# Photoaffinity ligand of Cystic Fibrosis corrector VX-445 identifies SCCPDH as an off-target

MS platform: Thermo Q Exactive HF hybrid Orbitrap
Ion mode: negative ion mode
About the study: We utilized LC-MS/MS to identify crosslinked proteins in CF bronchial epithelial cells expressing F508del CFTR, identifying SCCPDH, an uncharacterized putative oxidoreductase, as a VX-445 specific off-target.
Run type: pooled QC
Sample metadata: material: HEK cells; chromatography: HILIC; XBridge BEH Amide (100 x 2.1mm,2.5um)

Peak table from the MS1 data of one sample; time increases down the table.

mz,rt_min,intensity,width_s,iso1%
961.587,5.48,3.6e4,6,-
1012.057,5.48,2.5e4,5,-
1003.568,5.48,2.4e4,7,-
128.963,5.48,7.1e4,4,-
636.725,5.48,3.9e4,7,-
834.646,5.48,3.3e4,8,-
920.607,5.48,3.1e4,7,-
960.588,5.48,2.2e4,7,-
1046.549,5.48,1.9e4,4,55
876.627,5.49,3.1e4,7,-
836.645,5.49,2.8e4,8,48
792.665,5.49,3.3e4,7,-
918.607,5.49,2.8e4,7,-
794.665,5.49,2.6e4,5,-
750.685,5.49,2.5e4,4,-
1002.568,5.49,2.3e4,7,-
919.608,5.50,3.9e4,7,-
1004.568,5.50,2.4e4,6,-
752.683,5.50,2.3e4,3,-
709.703,5.50,2.2e4,3,55
835.646,5.51,4.2e4,7,-
751.684,5.51,2.9e4,5,-
708.703,5.51,1.7e4,3,-
868.641,5.51,3.6e4,4,43
784.680,5.52,5.0e4,4,33
954.601,5.52,1.7e4,5,-
700.718,5.52,5.7e4,3,17
870.640,5.52,2.6e4,4,-
616.755,5.52,5.9e4,3,-
534.791,5.52,3.2e4,4,-
618.753,5.52,3.1e4,3,-
442.813,5.52,2.3e4,5,-
532.793,5.53,8.0e4,4,-
450.829,5.53,2.6e4,4,-
444.813,5.53,2.0e4,6,-
280.908,5.54,8.2e4,4,-
448.831,5.54,7.7e4,4,-
364.870,5.54,8.7e4,4,6
196.947,5.54,4.1e4,5,-
172.985,5.54,1.8e4,5,-
